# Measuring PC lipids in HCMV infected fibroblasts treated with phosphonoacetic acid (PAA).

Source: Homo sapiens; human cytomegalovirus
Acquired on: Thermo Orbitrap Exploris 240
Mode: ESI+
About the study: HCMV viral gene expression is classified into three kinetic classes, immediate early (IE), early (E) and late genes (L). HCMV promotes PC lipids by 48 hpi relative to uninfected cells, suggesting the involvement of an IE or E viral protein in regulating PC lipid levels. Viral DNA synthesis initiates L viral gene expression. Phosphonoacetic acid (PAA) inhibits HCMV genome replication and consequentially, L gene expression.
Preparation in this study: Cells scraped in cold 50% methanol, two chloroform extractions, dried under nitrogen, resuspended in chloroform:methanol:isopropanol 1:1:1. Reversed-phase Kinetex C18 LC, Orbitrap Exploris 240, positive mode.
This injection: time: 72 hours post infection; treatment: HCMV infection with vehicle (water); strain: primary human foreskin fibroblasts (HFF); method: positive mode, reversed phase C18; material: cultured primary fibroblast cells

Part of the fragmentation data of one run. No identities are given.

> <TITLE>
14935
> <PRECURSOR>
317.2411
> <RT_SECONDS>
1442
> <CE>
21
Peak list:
56.0103 <173>
61.9633 <170>
62.9189 <168>
102.1278 <431>
109.9285 <149>
165.7995 <159>
203.0862 <1000>
241.7716 <151>
253.7333 <174>
291.2646 <164>

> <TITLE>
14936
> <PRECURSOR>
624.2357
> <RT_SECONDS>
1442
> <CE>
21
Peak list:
239.0950 <435>
323.8129 <226>
355.3288 <280>
369.1226 <395>
521.9438 <211>
624.2383 <1000>

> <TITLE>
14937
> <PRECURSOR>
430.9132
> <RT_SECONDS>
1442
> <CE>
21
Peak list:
50.0431 <430>
68.0054 <388>
75.1083 <396>
98.9846 <449>
151.1440 <362>
158.9644 <1000>
294.8809 <451>
340.0644 <410>

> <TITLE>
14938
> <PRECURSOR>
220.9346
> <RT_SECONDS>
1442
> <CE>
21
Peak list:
90.9767 <1000>
141.1175 <176>
156.8202 <222>
220.9348 <229>

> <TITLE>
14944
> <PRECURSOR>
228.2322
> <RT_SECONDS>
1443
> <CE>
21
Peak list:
77.1038 <51>
200.1622 <52>
228.2321 <1000>

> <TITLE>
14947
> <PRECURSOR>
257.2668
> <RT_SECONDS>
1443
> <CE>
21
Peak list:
65.0518 <66>
84.9973 <79>
98.0309 <70>
112.9018 <68>
163.1286 <76>
197.7818 <69>
202.0775 <354>
215.0761 <74>
257.2669 <1000>

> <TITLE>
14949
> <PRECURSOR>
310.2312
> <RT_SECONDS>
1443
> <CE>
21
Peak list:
59.9891 <138>
100.0902 <179>
125.1074 <163>
202.0776 <676>
207.1857 <599>
310.2310 <1000>

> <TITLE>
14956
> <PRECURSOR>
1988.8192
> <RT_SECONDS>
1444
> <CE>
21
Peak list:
176.2208 <257>
202.0782 <1000>
262.6850 <234>
686.7173 <256>
729.0219 <265>
885.0326 <227>
1021.8326 <229>
1067.6965 <270>
1834.4282 <241>
1977.5895 <260>

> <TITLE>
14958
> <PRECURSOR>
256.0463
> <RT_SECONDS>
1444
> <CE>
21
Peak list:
52.9732 <64>
182.1825 <57>
192.2409 <60>
194.0092 <628>
202.0776 <300>
203.0823 <64>
222.0160 <64>
256.0457 <1000>

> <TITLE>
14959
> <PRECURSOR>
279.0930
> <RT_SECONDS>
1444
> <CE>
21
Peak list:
57.0699 <157>
80.0634 <93>
80.9478 <165>
149.0232 <1000>
159.0598 <100>
167.0339 <229>
202.0776 <491>
235.9909 <95>
251.0692 <184>
279.0930 <874>

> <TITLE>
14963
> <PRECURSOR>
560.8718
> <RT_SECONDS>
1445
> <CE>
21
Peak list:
77.9359 <176>
158.9638 <258>
202.0778 <1000>
288.9231 <188>
328.7626 <171>
463.6802 <192>
500.5947 <181>

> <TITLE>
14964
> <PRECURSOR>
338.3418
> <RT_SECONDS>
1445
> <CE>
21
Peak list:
148.8887 <123>
181.2153 <135>
202.0777 <737>
203.0846 <171>
331.3293 <146>
338.3421 <1000>
